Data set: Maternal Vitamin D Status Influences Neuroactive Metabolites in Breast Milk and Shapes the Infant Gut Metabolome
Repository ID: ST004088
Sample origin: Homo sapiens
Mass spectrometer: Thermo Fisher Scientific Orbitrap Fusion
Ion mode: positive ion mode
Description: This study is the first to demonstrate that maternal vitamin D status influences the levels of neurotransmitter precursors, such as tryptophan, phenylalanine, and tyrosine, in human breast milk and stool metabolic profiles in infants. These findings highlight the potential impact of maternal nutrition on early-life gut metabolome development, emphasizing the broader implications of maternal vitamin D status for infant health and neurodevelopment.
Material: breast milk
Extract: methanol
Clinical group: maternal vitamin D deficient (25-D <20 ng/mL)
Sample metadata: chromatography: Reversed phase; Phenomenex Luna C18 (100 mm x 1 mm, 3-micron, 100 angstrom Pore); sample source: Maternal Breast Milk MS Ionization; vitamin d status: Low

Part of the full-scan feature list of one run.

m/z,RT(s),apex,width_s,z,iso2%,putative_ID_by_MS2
111.0203,1230,3.0e5,3,-,-,
198.1852,1233,4.7e5,10,1,-,
186.9562,1234,4.0e5,8,-,-,
295.2267,1234,1.6e5,12,1,-,C18H31O3+
111.0203,1237,3.2e5,8,-,-,
129.0546,1238,1.2e5,7,-,-,
158.9613,1239,3.4e5,76,-,-,
129.0546,1239,1.1e5,3,-,-,
186.9562,1243,3.9e5,8,-,-,
111.0203,1246,3.3e5,7,-,-,
111.0203,1248,3.1e5,2,-,-,
129.0546,1250,1.2e5,6,-,-,
111.0203,1251,3.3e5,7,-,-,
129.0546,1256,1.2e5,5,-,-,
111.0203,1257,3.3e5,4,-,-,
129.0546,1260,1.2e5,5,-,-,
111.0203,1264,3.2e5,5,-,-,
129.0546,1265,1.2e5,4,-,-,
111.0203,1267,3.2e5,2,-,-,
129.0546,1274,1.3e5,5,-,-,
129.0546,1278,1.3e5,6,-,-,
478.2922,1279,4.2e5,10,1,5,
111.0203,1279,3.4e5,20,-,-,
520.3391,1281,2.5e5,10,-,-,
129.0546,1288,1.3e5,6,-,-,
111.0203,1288,3.2e5,3,-,-,
136.0216,1288,1.7e5,226,-,-,C7H6NS+
111.0203,1293,3.3e5,7,-,-,
111.0203,1301,3.4e5,4,-,-,
478.2922,1301,1.1e5,12,1,-,
129.0546,1302,1.3e5,14,-,-,
111.0203,1303,3.2e5,3,-,-,
129.0546,1304,1.3e5,2,-,-,
111.0203,1306,3.2e5,2,-,-,
111.0203,1308,3.2e5,6,-,-,
416.3731,1310,1.7e5,24,-,-,
439.2374,1312,4.6e5,12,-,-,
311.1263,1312,3.0e5,11,1,37,
313.0969,1314,2.9e5,16,1,-,
139.9879,1314,2.9e5,97,1,38,
184.9855,1314,1.3e5,12,-,-,
440.2407,1314,1.2e5,11,1,-,
388.3419,1316,1.3e5,339,-,-,C22H46NO4+
129.0546,1317,1.5e5,16,-,-,
111.0203,1319,3.3e5,13,-,-,
129.0546,1323,1.4e5,3,-,-,
454.2923,1326,1.2e5,11,1,-,LPE 16:0; C21H44NO7P [M+H]+
129.0546,1328,1.4e5,6,-,-,
496.3391,1330,1.9e5,10,1,-,C24H51NO7P+
147.0652,1330,1.1e5,12,-,-,
111.0203,1332,3.3e5,14,-,-,
195.0877,1332,1.0e5,73,-,-,
147.0652,1339,1.0e5,5,-,-,
111.0203,1340,3.2e5,4,-,-,
129.0546,1340,1.4e5,9,-,-,
279.1590,1343,1.1e5,13,1,-,
149.0233,1344,1.3e5,15,-,-,C8H5O3+
111.0203,1345,3.2e5,4,-,-,
207.1009,1354,1.4e5,11,2,-,
338.3417,1357,1.8e5,369,-,-,C22H43NO [M+H]+
129.0546,1359,1.4e5,10,-,-,
111.0203,1365,3.2e5,10,-,-,
480.3078,1368,1.7e5,11,1,5,LPE 18:1; C23H46NO7P [M+H]+
111.0203,1369,3.2e5,15,-,-,
139.9879,1369,2.6e5,62,-,-,
147.0652,1374,1.2e5,34,1,-,
267.1719,1377,2.6e5,10,1,-,C12H28O4P+
211.1805,1382,1.6e5,10,1,-,
147.0652,1388,1.1e5,18,-,-,
111.0203,1390,3.3e5,8,-,-,
129.0546,1393,1.6e5,31,-,-,
235.1692,1394,3.0e5,12,1,-,
111.0203,1402,3.2e5,20,-,-,
139.9879,1414,2.4e5,29,-,-,
371.3006,1416,1.1e5,14,1,-,
295.2267,1417,4.1e5,11,1,-,FA 18:3;O; C18H30O3 [M+H]+
111.0203,1417,3.1e5,5,-,-,
277.2162,1418,1.5e5,11,1,-,C18H29O2+
111.0203,1423,3.3e5,3,-,-,
129.0546,1423,1.6e5,46,-,-,
371.3004,1425,1.1e5,2,-,-,
371.3007,1429,1.2e5,10,1,-,
295.2266,1436,4.2e5,10,1,2,
277.2161,1436,1.2e5,10,1,-,
399.2502,1443,3.3e5,10,1,-,Tri(butoxyethyl)phosphate; C18H39O7P [M+H]+
147.0652,1447,1.1e5,54,-,-,
112.0180,1447,1.3e5,68,-,-,
111.0203,1448,3.4e5,3,-,-,
147.0652,1449,1.1e5,18,-,-,
129.0546,1450,1.6e5,13,-,-,
313.1433,1459,1.6e5,11,1,-,C19H21O4+
186.9563,1462,1.2e5,24,-,-,
297.2423,1471,2.2e5,12,-,-,
279.2318,1471,1.5e5,10,-,-,
147.0652,1471,1.2e5,12,-,-,
111.0203,1474,3.2e5,18,-,-,
307.1899,1474,2.7e5,125,2,-,
308.1877,1476,1.2e5,104,1,-,
129.0546,1478,1.6e5,12,-,-,
279.1590,1485,3.3e5,12,1,-,
149.0233,1485,2.4e5,12,1,-,
139.9879,1485,2.5e5,76,-,-,
147.0652,1488,1.2e5,16,-,-,
184.9855,1488,1.3e5,16,-,-,
393.2971,1489,8.0e5,81,1,-,
339.1576,1489,3.0e5,13,1,44,
416.3731,1489,1.2e5,12,1,-,
495.2998,1489,1.1e5,12,1,6,
129.0546,1494,1.6e5,30,-,-,
147.0652,1494,1.2e5,14,-,-,
297.2423,1501,1.1e5,22,1,-,C18H33O3+
139.9879,1503,2.2e5,53,-,-,
111.0203,1505,3.1e5,4,-,-,
283.2631,1506,1.4e5,11,1,-,
112.0180,1507,1.1e5,12,-,-,
111.0203,1511,2.9e5,38,-,-,
147.0652,1517,1.1e5,5,-,-,
129.0546,1522,1.5e5,4,-,-,
221.1165,1523,2.7e5,13,2,-,
285.2423,1524,3.9e5,10,1,-,C17H33O3+
331.2128,1524,2.0e5,10,1,-,
303.2529,1524,1.5e5,10,1,-,C17H35O4+
222.1143,1524,1.0e5,13,1,-,
144.9821,1533,1.2e5,146,-,-,
129.0546,1535,1.5e5,20,-,-,
147.0652,1537,1.1e5,36,-,-,
129.0546,1545,1.4e5,4,-,-,
221.1166,1547,1.5e5,12,-,-,
139.9879,1556,1.9e5,11,-,-,
129.0546,1556,1.5e5,94,-,-,
147.0652,1556,1.0e5,31,-,-,
371.3003,1557,1.0e5,6,1,-,
124.0869,1559,1.2e5,19,-,-,C6H10N3+
111.0203,1559,2.7e5,10,-,-,
136.0217,1560,1.1e5,4,-,-,C7H6NS+
308.1877,1561,1.2e5,96,-,-,
124.0871,1563,1.1e5,3,-,-,C6H10N3+
124.0869,1567,1.2e5,5,-,-,
139.9879,1568,1.9e5,54,-,-,
124.0870,1570,1.2e5,4,-,-,
136.0216,1577,1.3e5,26,-,-,C7H6NS+
144.9821,1580,1.3e5,12,-,-,
124.0869,1587,1.3e5,17,-,-,C6H10N3+
144.9821,1587,1.4e5,7,-,-,
111.0203,1588,2.6e5,12,-,-,
124.0869,1589,1.3e5,3,-,-,C6H10N3+
124.0869,1595,1.3e5,5,-,-,C6H10N3+
124.0871,1597,1.1e5,3,-,-,
136.0216,1600,1.3e5,10,-,-,
111.0203,1601,2.3e5,8,-,-,
144.9821,1604,1.4e5,18,-,-,
337.2737,1608,1.6e5,10,1,-,C21H37O3+
136.0216,1609,1.3e5,5,-,-,
144.9821,1612,1.5e5,5,-,-,
136.0216,1616,1.3e5,6,-,-,C7H6NS+
124.0869,1621,1.5e5,16,-,-,
136.0216,1621,1.4e5,16,-,-,C7H6NS+
139.9879,1625,1.5e5,13,-,-,
457.3885,1630,4.5e5,185,-,-,
144.9821,1636,1.6e5,12,-,-,
136.0216,1637,1.4e5,5,-,-,C7H6NS+
144.9821,1639,1.5e5,3,-,-,
139.9881,1640,1.2e5,2,-,-,
124.0869,1641,1.6e5,15,-,-,
139.9879,1645,1.3e5,2,-,-,
111.0203,1647,1.9e5,8,-,-,
136.0216,1647,1.4e5,8,-,-,C7H6NS+
136.0216,1648,1.3e5,4,-,-,C7H6NS+
139.9879,1648,1.3e5,11,-,-,
426.3579,1651,2.9e5,7,1,5,
499.4179,1651,1.4e5,12,-,-,
458.3915,1651,1.1e5,118,1,7,
136.0216,1652,1.4e5,7,-,-,C7H6NS+
136.0216,1658,1.4e5,5,-,-,
550.6278,1658,1.2e5,20,1,-,
139.9879,1659,1.2e5,10,-,-,
144.9821,1660,1.6e5,8,-,-,
136.0216,1660,1.4e5,2,-,-,
144.9821,1664,1.6e5,6,-,-,
136.0216,1666,1.4e5,6,-,-,C7H6NS+
139.9879,1666,1.1e5,1,-,-,
124.0869,1667,1.6e5,27,-,-,C6H10N3+
139.9879,1669,1.1e5,15,-,-,
136.0216,1671,1.4e5,9,-,-,C7H6NS+
111.0203,1676,1.1e5,2,-,-,
331.2842,1677,3.2e5,9,1,2,
313.2733,1679,2.7e6,9,1,-,C19H37O3+
136.0216,1679,1.3e5,2,-,-,
235.1322,1680,1.5e5,17,-,-,
144.9821,1683,1.6e5,8,-,-,
476.4021,1684,6.5e5,154,-,-,
477.3960,1684,1.6e5,150,-,-,
111.0203,1684,1.0e5,9,-,-,
136.0216,1686,1.6e5,8,-,-,
124.0869,1688,1.7e5,17,-,-,C6H10N3+
433.2981,1689,3.3e5,39,-,-,
144.9821,1692,1.8e5,17,-,-,
282.2791,1694,1.4e5,10,1,-,
136.0216,1696,1.6e5,6,-,-,C7H6NS+
136.0216,1699,1.5e5,2,-,-,C7H6NS+
